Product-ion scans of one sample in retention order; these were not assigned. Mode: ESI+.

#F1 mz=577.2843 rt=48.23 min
[134.1716,29]
[136.9264,31]
[211.1666,28]
[257.9035,31]
[261.0392,29]
[303.0461,31]
[368.8800,32]
[370.3557,29]
[434.9953,34]
[438.6816,28]
[444.0496,35]
[444.5232,29]
[476.1789,31]
[485.0279,33]
[487.2858,31]
[504.9701,33]
[530.2338,31]
[538.9044,28]
[556.7475,31]
[575.2292,29]
[575.2637,33]
[577.2813,100]

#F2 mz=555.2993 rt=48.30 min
[175.0368,50]
[201.0926,40]
[211.1982,48]
[265.1900,49]
[365.6940,42]
[388.1475,42]
[406.0524,44]
[420.8824,48]
[421.3068,43]
[428.8129,42]
[446.2938,44]
[457.3290,60]
[464.0553,47]
[467.3637,46]
[475.3284,100]
[477.8201,57]
[481.4738,43]
[482.8578,46]
[489.0207,43]
[495.0413,43]
[537.2823,43]
[538.2734,51]

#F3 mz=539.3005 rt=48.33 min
[106.0738,47]
[147.1167,51]
[149.1322,49]
[150.9711,49]
[163.1521,47]
[173.1377,59]
[187.1483,100]
[231.2051,61]
[251.1839,47]
[375.4616,49]
[457.3665,47]
[475.1845,52]
[480.4830,54]
[497.9868,52]
[498.4880,54]
[501.0221,46]
[503.2767,47]
[503.5711,52]
[507.4917,68]
[516.4784,47]
[516.8249,47]
[521.2965,75]

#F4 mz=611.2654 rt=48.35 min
[137.0542,47]
[285.9349,48]
[344.8242,53]
[349.9905,46]
[410.4876,46]
[425.7340,50]
[444.7656,43]
[473.4570,45]
[484.5848,47]
[496.0987,44]
[516.1475,56]
[527.4070,45]
[534.9824,48]
[542.0330,47]
[555.6772,45]
[568.8189,49]
[569.2440,100]
[571.2561,45]
[572.2704,65]
[583.0471,43]
[587.2670,44]
[607.7175,46]

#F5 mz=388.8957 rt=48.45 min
[161.1366,46]
[192.8822,50]
[206.0056,49]
[228.8678,56]
[239.9885,49]
[281.9608,49]
[300.9049,71]
[318.9078,62]
[329.1583,44]
[336.9005,63]
[338.1585,50]
[345.2782,47]
[346.8935,97]
[347.8212,51]
[350.6602,63]
[350.8464,61]
[351.2041,48]
[364.9048,100]
[366.1490,50]
[369.2365,48]
[372.9960,46]
[386.1632,45]

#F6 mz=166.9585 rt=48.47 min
[84.9627,21]
[88.9527,27]
[115.9667,24]
[125.0100,31]
[125.9879,100]
[126.9907,22]
[133.9815,31]
[140.9458,49]
[142.9904,34]
[143.9957,39]
[146.9936,28]
[147.1214,27]
[152.9962,27]
[156.9716,17]
[162.0139,20]
[164.0170,12]

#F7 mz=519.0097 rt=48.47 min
[92.9806,34]
[107.1045,32]
[161.1268,32]
[175.1473,36]
[247.1542,33]
[271.7516,37]
[292.0397,31]
[302.1120,32]
[329.9963,38]
[357.2598,32]
[366.0819,31]
[423.3172,43]
[433.9505,35]
[440.3779,39]
[456.4833,33]
[457.0867,34]
[457.8608,32]
[464.2309,31]
[498.4909,100]
[507.4929,44]
[509.5510,33]
[517.0428,34]

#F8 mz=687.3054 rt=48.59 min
[204.0842,48]
[294.9457,48]
[529.2362,43]
[543.2986,57]
[561.3031,53]
[580.2979,62]
[606.9786,51]
[607.0374,43]
[623.2705,57]
[629.0740,51]
[641.2681,79]
[642.3046,49]
[643.2601,48]
[645.4729,45]
[659.2773,100]
[664.2803,74]
[665.3176,61]
[666.2874,67]
[667.2593,55]
[667.2665,43]
[668.2794,57]
[682.2985,64]

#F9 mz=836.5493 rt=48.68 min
[162.1026,26]
[201.0645,28]
[204.0870,30]
[347.0029,23]
[385.2580,30]
[390.3524,36]
[390.8829,31]
[398.2610,28]
[651.5306,100]
[652.5239,44]
[653.5452,24]
[690.6367,39]
[703.6411,26]
[736.0218,26]
[741.7295,37]
[759.2971,24]
[761.6165,24]
[766.1945,37]
[780.3495,28]
[791.3137,28]
[795.1948,30]
[821.0433,30]

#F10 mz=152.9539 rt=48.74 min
[110.9747,25]
[111.0124,27]
[112.9926,36]
[113.9372,32]
[116.9325,60]
[125.9923,40]
[128.9896,42]
[132.0221,37]
[134.9420,100]
[141.9604,27]
[150.9763,13]

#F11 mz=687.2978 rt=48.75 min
[189.1233,41]
[350.8992,43]
[442.2662,44]
[460.3320,36]
[567.8986,44]
[598.2944,40]
[623.2411,41]
[641.2839,49]
[642.2938,51]
[643.2632,38]
[644.2169,38]
[646.2543,61]
[646.2770,44]
[659.2673,47]
[660.2654,60]
[663.0343,43]
[664.2748,76]
[665.2796,72]
[666.2738,100]
[667.2798,47]
[667.8919,37]
[682.2889,44]

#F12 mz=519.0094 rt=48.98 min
[167.0023,22]
[229.1602,23]
[357.8464,26]
[401.2227,28]
[405.0554,24]
[422.0010,28]
[438.0527,26]
[438.3482,24]
[447.9715,27]
[449.3319,29]
[465.0754,24]
[466.4701,25]
[471.1241,23]
[476.3261,23]
[479.8129,26]
[497.0874,29]
[498.4828,70]
[498.9911,24]
[499.5154,26]
[507.4835,100]
[507.9970,30]
[510.5047,27]

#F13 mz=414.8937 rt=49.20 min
[159.2067,36]
[269.8896,35]
[280.0080,36]
[301.8390,38]
[308.9240,100]
[316.3563,39]
[317.2659,37]
[342.8408,36]
[349.1134,44]
[352.8722,40]
[353.4103,37]
[357.8613,47]
[358.1247,48]
[358.8701,38]
[367.3574,39]
[381.3803,46]
[388.9160,44]
[389.6885,49]
[396.8493,50]
[401.0991,44]
[404.0714,37]
[406.1685,41]

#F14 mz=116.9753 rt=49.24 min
[67.6342,48]
[116.9773,100]

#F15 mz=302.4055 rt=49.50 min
[113.1087,38]
[136.9355,44]
[178.8613,51]
[179.2072,39]
[187.7827,37]
[210.8716,37]
[216.8939,37]
[221.9274,44]
[222.9357,47]
[227.8842,48]
[231.2113,37]
[242.8619,40]
[242.9363,54]
[244.9394,36]
[245.8942,66]
[246.9030,45]
[253.0689,51]
[263.9048,100]
[281.9129,41]
[284.9304,40]
[290.9056,65]
[292.9372,45]

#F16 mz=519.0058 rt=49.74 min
[136.0621,31]
[148.0102,30]
[397.8402,29]
[411.3787,32]
[428.4999,44]
[438.8228,31]
[452.8369,35]
[471.2663,42]
[474.8386,36]
[478.0547,35]
[480.4690,29]
[481.0038,45]
[481.5129,35]
[489.4866,39]
[489.9929,30]
[495.8201,37]
[498.4928,100]
[501.2974,44]
[507.4978,69]
[507.9964,46]
[509.9999,41]
[510.5164,30]

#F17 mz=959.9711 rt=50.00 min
[426.1078,9]
[562.2216,11]
[567.2446,10]
[579.2464,11]
[601.3915,8]
[655.7988,8]
[680.7434,8]
[692.8119,9]
[694.4772,10]
[727.6836,8]
[767.6589,10]
[775.0646,9]
[794.7234,11]
[849.5926,11]
[874.1094,11]
[905.9280,12]
[923.5366,8]
[923.6998,10]
[934.6705,10]
[942.6084,11]
[957.9877,11]
[959.9758,100]

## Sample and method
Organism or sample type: Mus musculus
Mass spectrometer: maXis
Sample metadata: material: feces
Project: Autism MIA mouse model 20140808
Accession: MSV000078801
